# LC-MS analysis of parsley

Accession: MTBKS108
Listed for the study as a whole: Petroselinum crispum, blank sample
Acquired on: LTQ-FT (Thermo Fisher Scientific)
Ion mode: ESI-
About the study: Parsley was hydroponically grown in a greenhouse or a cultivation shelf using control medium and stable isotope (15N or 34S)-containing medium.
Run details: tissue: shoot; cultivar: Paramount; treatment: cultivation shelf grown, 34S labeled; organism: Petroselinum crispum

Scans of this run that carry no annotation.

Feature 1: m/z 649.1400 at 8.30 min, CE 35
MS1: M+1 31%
Mass|rel. int. (%)
427.0989|1.1
499.0604|1.4
551.3248|2.0
577.0865|1.4
582.2653|2.5
588.7137|3.8
593.5758|1.1
603.6330|1.4
605.2407|100.0
607.1052|3.9
637.7505|2.0

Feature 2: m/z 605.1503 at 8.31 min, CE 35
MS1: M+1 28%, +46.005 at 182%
Mass|rel. int. (%)
269.1193|100.0
311.2528|3.7
341.0904|2.5
443.2316|2.6
454.9634|2.5
473.2449|27.8
545.2299|33.6
558.8540|2.5
563.1962|53.9
567.8654|1.2
569.8371|2.6
582.1011|2.4
587.0850|2.5

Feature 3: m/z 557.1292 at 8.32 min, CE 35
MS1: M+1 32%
Mass|rel. int. (%)
468.0261|1.5
482.4688|2.8
510.5974|4.2
513.2459|100.0
533.7938|2.9
548.8200|3.2

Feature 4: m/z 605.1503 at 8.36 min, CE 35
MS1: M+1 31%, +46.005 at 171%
Mass|rel. int. (%)
224.9810|1.9
269.0893|100.0
310.9663|5.6
437.3792|1.1
443.3543|2.9
455.2352|2.4
473.3426|28.7
545.2736|28.5
563.2736|51.9
587.6706|1.4

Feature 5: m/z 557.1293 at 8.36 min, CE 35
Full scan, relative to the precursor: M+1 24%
Mass|rel. int. (%)
349.2058|1.0
468.8379|1.5
470.0826|3.6
472.0387|1.7
494.6645|4.3
495.9633|4.1
510.8411|9.4
513.2277|100.0
538.8171|6.1
539.7496|1.5
548.8183|5.7

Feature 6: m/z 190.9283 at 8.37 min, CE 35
Mass|rel. int. (%)
127.1683|1.5
146.9347|100.0
172.9891|1.3

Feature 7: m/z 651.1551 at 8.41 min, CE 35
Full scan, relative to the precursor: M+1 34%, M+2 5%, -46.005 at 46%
Mass|rel. int. (%)
314.9200|5.4
336.9226|16.9
420.7141|24.2
560.9686|6.2
577.8701|21.3
579.3005|8.2
583.7857|8.3
585.9319|7.4
588.7156|33.4
589.7270|14.8
605.0717|100.0
605.7665|7.3
606.6457|6.2
607.3641|62.5
625.3362|35.5
627.8454|31.1
633.6213|36.5

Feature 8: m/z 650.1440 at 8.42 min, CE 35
Mass|rel. int. (%)
516.0895|5.8
542.1929|11.3
545.8318|4.8
560.9999|4.2
564.5094|17.4
596.6014|11.9
603.7861|80.3
606.2620|100.0
627.0460|35.2
632.1122|3.5
632.7848|11.0
635.5522|40.5

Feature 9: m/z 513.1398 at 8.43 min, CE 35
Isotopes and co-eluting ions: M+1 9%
Mass|rel. int. (%)
163.0537|49.0
325.3218|5.4
349.1584|100.0
367.2674|1.2
409.4984|5.4
428.8911|1.7
449.2180|6.3
467.7781|5.3
469.2761|45.6
475.0427|9.2
495.0331|5.5

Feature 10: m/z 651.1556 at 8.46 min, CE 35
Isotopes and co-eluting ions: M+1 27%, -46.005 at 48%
Mass|rel. int. (%)
269.0748|40.0
447.3533|5.5
471.1462|5.6
475.3667|3.3
489.5361|42.3
591.2102|5.2
605.2563|50.0
607.0480|100.0
628.3753|22.9
632.4744|6.0

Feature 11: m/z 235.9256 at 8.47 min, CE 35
Mass|rel. int. (%)
145.8264|100.0
147.9157|2.4

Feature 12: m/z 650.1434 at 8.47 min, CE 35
Mass|rel. int. (%)
441.7406|10.9
558.7382|4.6
559.8040|9.1
563.2883|3.0
576.9759|3.6
584.7368|1.6
585.5179|20.1
603.5776|22.8
604.7162|1.7
605.5806|9.1
606.4615|100.0
622.6485|5.1
627.2757|15.7
631.6614|18.9
638.8513|10.4

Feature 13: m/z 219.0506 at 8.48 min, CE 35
Mass|rel. int. (%)
89.1179|1.6
129.0934|3.3
147.1814|3.6
172.9868|100.0
173.9269|2.5
174.8116|10.7
175.8684|2.8
182.9075|6.1
186.9242|7.2
191.2312|14.3
201.0881|10.7
204.2021|6.4
204.9497|1.2

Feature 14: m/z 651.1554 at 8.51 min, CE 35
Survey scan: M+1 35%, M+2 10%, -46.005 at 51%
Mass|rel. int. (%)
252.8953|5.4
286.7570|5.2
313.0304|9.8
315.0707|11.1
540.8083|10.6
560.7026|5.8
563.1854|10.2
582.7144|6.2
586.9973|13.1
589.3127|23.4
590.4399|10.8
595.8906|4.3
605.0467|100.0
605.7131|17.0
606.9705|4.1
612.1332|5.1
614.2538|5.4
631.0359|13.6

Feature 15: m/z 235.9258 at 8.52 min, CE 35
Mass|rel. int. (%)
145.8638|100.0
148.0153|1.7
221.0367|1.8

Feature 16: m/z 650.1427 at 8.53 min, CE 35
Mass|rel. int. (%)
560.8391|6.5
576.3705|2.4
588.8693|6.5
603.7671|5.4
604.5287|2.8
606.1423|100.0
607.2226|5.6
608.3713|3.3
617.6029|4.6
627.3748|5.7

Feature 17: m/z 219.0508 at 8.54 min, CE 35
Mass|rel. int. (%)
82.9568|4.7
124.9958|3.8
127.0396|3.2
146.9165|5.8
148.8345|2.0
159.8230|1.9
162.8684|15.2
173.1211|100.0
174.8651|23.5
177.0875|6.4
181.0347|5.0
189.0453|10.6
190.9602|6.3
201.1075|19.8
202.0390|4.5
202.9038|9.3

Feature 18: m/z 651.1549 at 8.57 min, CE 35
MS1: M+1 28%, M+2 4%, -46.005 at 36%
Mass|rel. int. (%)
291.9229|12.7
422.0493|6.2
505.8560|4.8
516.6501|20.7
541.7294|22.9
578.8643|6.6
589.5329|6.5
591.0428|9.4
606.3085|100.0
608.3397|52.1
608.9760|46.6
622.0411|14.4
633.7524|4.9

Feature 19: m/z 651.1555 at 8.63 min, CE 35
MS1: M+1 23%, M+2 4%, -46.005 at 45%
Mass|rel. int. (%)
221.2047|34.2
299.1484|81.2
388.0397|57.6
561.9029|85.6
562.8837|43.2
580.9562|53.0
608.2293|100.0
630.3635|57.6
633.6298|37.2
634.5999|50.6
640.6750|34.7

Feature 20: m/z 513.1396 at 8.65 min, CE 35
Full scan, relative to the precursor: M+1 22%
Mass|rel. int. (%)
144.9317|5.0
162.9677|46.8
349.2151|100.0
380.9226|4.1
424.1022|2.9
425.0319|15.9
444.6896|13.1
467.0498|4.4
469.2566|67.1
482.6667|3.4
490.7196|6.7
494.7572|7.0
504.4370|4.6

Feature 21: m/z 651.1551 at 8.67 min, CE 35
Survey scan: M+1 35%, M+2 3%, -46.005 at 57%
Mass|rel. int. (%)
269.1613|13.5
438.1221|54.9
448.2755|51.3
489.0557|44.6
508.0958|20.3
561.6770|23.4
562.6874|28.3
577.9783|6.5
589.5934|9.7
605.6750|100.0
606.4258|2.9
608.3885|16.8
619.6379|19.2
629.8659|77.3
633.8661|21.0
643.4021|13.0

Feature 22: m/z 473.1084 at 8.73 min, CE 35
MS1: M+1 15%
Mass|rel. int. (%)
200.8677|2.2
266.2469|1.3
268.0055|42.2
269.1175|100.0
270.1151|11.5
283.1992|1.0
311.1017|14.8
327.3098|1.6
353.2528|1.1
388.2461|1.7
392.2581|2.8
399.9576|1.5
411.8103|2.1
413.1457|9.3
414.0892|1.1
426.8991|4.5
427.8470|1.4
456.0756|1.5

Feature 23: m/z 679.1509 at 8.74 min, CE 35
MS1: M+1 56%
Mass|rel. int. (%)
413.0846|1.2
534.0646|10.0
563.3445|4.8
605.7867|1.8
606.7226|2.3
633.8331|1.9
635.3411|100.0
642.9001|3.1
646.8630|1.7
652.8965|1.6
655.7667|13.8
661.0760|8.7

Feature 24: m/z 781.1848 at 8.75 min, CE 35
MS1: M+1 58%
Mass|rel. int. (%)
388.6533|5.9
563.5434|21.3
616.9961|8.5
634.7974|18.8
644.4377|11.4
677.6770|12.1
695.1929|12.5
735.9048|6.4
737.4569|100.0
741.8473|17.7
763.0781|26.5

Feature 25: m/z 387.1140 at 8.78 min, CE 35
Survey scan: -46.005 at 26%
Mass|rel. int. (%)
341.1121|100.0
343.1764|1.9
360.0323|2.4
369.1562|1.6

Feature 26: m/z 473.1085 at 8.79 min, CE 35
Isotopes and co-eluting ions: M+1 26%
Mass|rel. int. (%)
252.8355|1.2
267.9787|29.0
269.0959|100.0
270.0742|10.6
311.0601|6.8
340.9951|2.2
353.4117|3.6
389.8503|2.4
398.8698|1.4
405.0660|2.0
411.0907|2.4
412.0196|2.7
413.2180|5.6
427.0493|6.4
427.8618|1.6
450.2773|1.8
454.8495|5.5

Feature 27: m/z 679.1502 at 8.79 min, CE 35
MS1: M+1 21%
Mass|rel. int. (%)
415.3971|1.4
431.2259|7.4
563.4542|3.0
594.8489|7.8
610.5364|1.3
632.8044|11.3
633.7974|4.8
635.3229|100.0
655.8867|3.3
661.3141|5.5
669.7847|7.7

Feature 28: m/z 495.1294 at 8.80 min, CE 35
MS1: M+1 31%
Mass|rel. int. (%)
142.9960|12.7
144.9359|100.0
162.8951|31.1
187.1251|27.8
389.9407|14.1
405.9775|16.6
406.7614|31.1
411.1574|38.5
420.8045|38.8
421.9330|16.5
426.7143|11.1
431.0482|11.6
434.8599|21.0
448.8907|36.9
449.7850|13.8
451.3022|22.3
472.9503|55.9
476.9318|62.3

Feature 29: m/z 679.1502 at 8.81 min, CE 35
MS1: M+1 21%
Mass|rel. int. (%)
550.8473|6.6
569.6997|10.0
591.9218|11.7
594.0813|18.0
609.5580|48.3
613.1255|12.8
616.6236|16.3
617.9890|44.6
633.5775|22.0
635.2362|18.9
636.0196|11.1
637.2770|100.0
657.8356|15.0

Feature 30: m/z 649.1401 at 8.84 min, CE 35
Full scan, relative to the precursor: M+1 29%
Mass|rel. int. (%)
456.7501|2.1
560.9662|1.3
565.1198|1.1
580.8398|4.5
583.5336|1.9
587.0543|1.8
588.2054|3.0
589.2720|6.9
605.2350|100.0
606.9032|7.8
630.9152|2.7
640.6934|2.9

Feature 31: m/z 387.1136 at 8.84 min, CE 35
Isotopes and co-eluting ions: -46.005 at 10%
Mass|rel. int. (%)
240.8300|1.7
341.1526|100.0
369.0022|6.5
378.2511|1.7

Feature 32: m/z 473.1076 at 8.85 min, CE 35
Mass|rel. int. (%)
163.9795|1.2
254.1193|1.6
267.9978|35.2
269.1370|100.0
270.3004|7.9
283.2273|4.6
311.1247|8.9
376.9247|2.6
413.1076|7.4
427.0086|7.9
427.9834|5.0
428.9778|1.2
429.8409|1.2
450.8691|2.9
455.0594|1.5

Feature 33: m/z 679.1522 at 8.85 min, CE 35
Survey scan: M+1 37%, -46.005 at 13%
Mass|rel. int. (%)
417.4087|4.6
509.7621|1.6
520.7654|1.3
533.7741|2.3
563.3314|14.6
570.5203|1.9
591.3643|2.1
605.2874|6.8
621.4972|3.4
633.0746|1.7
635.3232|100.0
643.3165|1.0
649.5605|1.3
651.5693|7.7
655.8860|6.2

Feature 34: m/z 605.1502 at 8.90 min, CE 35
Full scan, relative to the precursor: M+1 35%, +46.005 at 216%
Mass|rel. int. (%)
227.0106|1.5
269.1441|100.0
270.2674|2.7
311.2227|5.8
431.2405|1.8
443.2758|5.6
455.2094|2.0
473.3259|39.1
545.2354|26.4
558.3996|4.0
560.7883|1.7
563.2869|55.8
574.8137|1.3
587.0878|1.1

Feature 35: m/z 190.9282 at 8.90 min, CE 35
Mass|rel. int. (%)
146.8293|100.0
172.9534|2.2

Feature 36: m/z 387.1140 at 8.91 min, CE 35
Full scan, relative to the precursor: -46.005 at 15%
Mass|rel. int. (%)
241.8590|1.1
296.9171|1.4
341.0566|100.0
343.1749|1.7
368.9757|5.0

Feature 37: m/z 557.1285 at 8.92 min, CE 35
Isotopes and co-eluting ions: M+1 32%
Mass|rel. int. (%)
422.6690|3.3
433.3105|1.4
451.7783|4.3
465.9167|5.7
471.3099|6.7
473.1485|4.6
483.8077|2.3
511.4642|4.7
513.2465|100.0
517.6003|1.9
534.2685|10.9
539.5661|9.7

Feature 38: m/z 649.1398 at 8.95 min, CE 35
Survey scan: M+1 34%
Mass|rel. int. (%)
269.2080|3.9
473.2222|5.1
502.8907|3.0
565.6830|5.0
571.2881|1.8
582.7292|4.6
589.3038|5.0
602.1682|2.4
605.2115|100.0
607.3389|1.5
623.5192|3.2
630.7147|1.4

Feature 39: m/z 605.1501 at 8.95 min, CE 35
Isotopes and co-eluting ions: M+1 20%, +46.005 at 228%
Mass|rel. int. (%)
224.8382|1.2
268.1929|2.8
269.0812|100.0
270.2752|2.0
311.0059|5.2
431.3463|1.3
442.9265|1.9
455.3849|3.3
473.2318|32.7
544.8145|6.5
545.4158|27.1
559.4824|1.2
561.6303|1.5
563.3626|55.7
564.3126|1.5
577.8033|1.2

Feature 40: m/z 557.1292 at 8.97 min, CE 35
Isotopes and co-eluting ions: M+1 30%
Mass|rel. int. (%)
163.1539|4.6
412.0565|3.0
450.6844|3.0
466.3130|3.9
475.2471|2.0
484.7827|1.3
510.9824|1.3
513.2034|100.0
514.0074|4.2
539.3961|1.8

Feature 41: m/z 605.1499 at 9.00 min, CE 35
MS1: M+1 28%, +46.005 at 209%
Mass|rel. int. (%)
269.1677|100.0
311.1896|7.3
431.4213|1.9
443.1487|10.5
455.1475|1.8
473.2403|43.3
514.8512|1.6
515.7976|3.1
527.3820|1.3
545.2986|35.9
558.9728|1.5
563.3503|58.1
564.1274|2.8
576.1579|1.4
587.6693|1.7
596.5744|3.3

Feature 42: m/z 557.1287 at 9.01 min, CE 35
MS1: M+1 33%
Mass|rel. int. (%)
163.0736|2.1
306.0744|1.7
349.3315|2.0
466.1924|2.3
488.8407|2.8
511.6543|1.4
513.1238|100.0
520.9109|2.0
534.3942|4.7

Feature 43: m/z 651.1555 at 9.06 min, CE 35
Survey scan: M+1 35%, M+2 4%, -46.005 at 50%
Mass|rel. int. (%)
328.9779|9.9
489.3941|6.3
504.8151|7.9
523.1640|10.3
563.4195|12.1
576.8688|5.5
578.6106|7.7
582.7100|6.3
605.0888|100.0
607.0908|26.0
607.9261|24.6
610.8416|8.4
632.6982|4.2

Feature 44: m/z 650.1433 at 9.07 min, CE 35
Mass|rel. int. (%)
559.8404|2.4
561.7776|1.5
565.5263|2.0
566.9713|2.8
575.6779|1.1
602.6215|1.3
603.3989|5.1
604.6193|11.9
606.2970|100.0
629.4968|18.4
632.5400|7.5

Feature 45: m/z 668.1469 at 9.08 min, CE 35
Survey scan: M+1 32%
Mass|rel. int. (%)
299.1783|2.2
320.1992|2.4
453.9129|5.4
522.5536|2.0
593.7225|2.8
604.7460|10.8
605.3502|100.0
620.9279|3.3
621.9998|15.6
622.7849|3.5
623.8397|6.1
625.6688|3.1
649.9906|9.0

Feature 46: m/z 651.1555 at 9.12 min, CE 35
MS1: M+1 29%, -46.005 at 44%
Mass|rel. int. (%)
255.1114|13.4
300.2075|29.8
489.6694|16.9
537.7296|16.9
561.4729|13.7
577.0530|4.3
582.4074|5.3
587.0245|5.9
588.7931|10.6
589.7830|20.4
605.2753|91.6
606.5067|20.4
607.2465|100.0
618.9824|8.6
642.7264|4.6

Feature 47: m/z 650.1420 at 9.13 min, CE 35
Mass|rel. int. (%)
503.8508|13.3
518.8965|12.3
561.1271|8.8
563.7011|9.1
564.9142|9.2
576.0453|6.9
576.7769|17.9
586.0496|7.4
588.1976|29.5
601.9012|11.9
603.3177|20.8
603.9262|31.4
604.6481|33.0
605.4957|24.5
606.2756|100.0
617.9079|18.0
632.2341|39.1
641.7704|11.4

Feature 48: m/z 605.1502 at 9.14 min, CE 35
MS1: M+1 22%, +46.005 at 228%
Mass|rel. int. (%)
269.0427|100.0
270.0932|48.4
401.3724|2.5
432.4288|4.7
444.4586|2.0
455.4550|9.8
473.1918|28.2
474.1880|19.5
543.8873|4.3
545.3356|20.4
546.2670|12.5
561.7759|2.3
563.2750|30.4
564.2902|35.5
578.9464|2.7
582.6339|2.6
587.6501|4.0
588.4838|4.8

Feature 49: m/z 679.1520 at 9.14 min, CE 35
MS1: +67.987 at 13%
Mass|rel. int. (%)
213.9991|7.0
315.1210|5.5
590.9221|42.0
592.3267|27.5
619.8828|26.0
634.6334|70.6
637.4254|79.7
644.4492|6.5
649.8493|100.0
653.5536|4.9

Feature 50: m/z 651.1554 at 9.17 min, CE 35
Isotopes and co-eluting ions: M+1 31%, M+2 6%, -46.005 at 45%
Mass|rel. int. (%)
300.3348|16.1
311.2979|22.9
560.8531|8.1
563.1993|46.0
576.6173|22.9
577.9872|6.9
604.5812|12.6
605.4734|46.6
607.2167|59.8
622.9529|7.8
630.4823|100.0

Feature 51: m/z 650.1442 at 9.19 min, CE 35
Mass|rel. int. (%)
534.4843|26.1
536.2270|16.6
559.7467|44.4
560.7780|69.2
569.1508|11.4
570.8677|13.2
575.7055|14.3
576.6519|30.2
590.1134|20.4
603.8544|84.4
605.2360|13.1
606.2803|100.0
607.2783|12.8
614.3657|27.6
623.9066|13.4
626.9609|74.2
627.8259|20.4
633.8884|27.9

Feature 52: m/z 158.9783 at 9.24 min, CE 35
Mass|rel. int. (%)
114.9625|100.0
130.9922|6.1

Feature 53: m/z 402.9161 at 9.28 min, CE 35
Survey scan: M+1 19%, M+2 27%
Mass|rel. int. (%)
273.0522|4.3
288.9763|100.0

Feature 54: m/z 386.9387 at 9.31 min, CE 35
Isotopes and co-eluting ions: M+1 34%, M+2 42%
Mass|rel. int. (%)
272.9526|100.0

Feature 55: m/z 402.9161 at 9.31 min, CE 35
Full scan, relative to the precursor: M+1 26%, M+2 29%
Mass|rel. int. (%)
273.0336|3.5
288.9149|100.0

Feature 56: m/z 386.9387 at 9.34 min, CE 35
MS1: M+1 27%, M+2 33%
Mass|rel. int. (%)
272.9566|100.0

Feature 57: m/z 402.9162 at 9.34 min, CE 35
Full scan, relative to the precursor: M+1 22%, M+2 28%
Mass|rel. int. (%)
273.0356|3.7
288.9518|100.0

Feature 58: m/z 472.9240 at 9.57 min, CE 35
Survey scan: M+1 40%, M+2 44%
Mass|rel. int. (%)
268.2297|1.1
269.1582|3.3
426.9879|100.0

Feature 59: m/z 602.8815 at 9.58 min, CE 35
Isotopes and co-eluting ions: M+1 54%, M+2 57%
Mass|rel. int. (%)
269.1837|34.4
272.9750|3.2
311.2314|2.0
443.1951|4.3
444.9342|2.6
458.8359|3.2
459.7193|5.4
473.2413|18.8
487.8719|2.1
489.2064|2.7
490.8715|8.4
514.8713|3.8
530.9417|2.0
558.0057|39.8
559.0230|100.0
563.2490|15.7
576.8122|23.5
595.8704|3.5

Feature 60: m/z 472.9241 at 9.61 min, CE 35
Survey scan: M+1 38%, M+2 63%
Mass|rel. int. (%)
427.0177|100.0
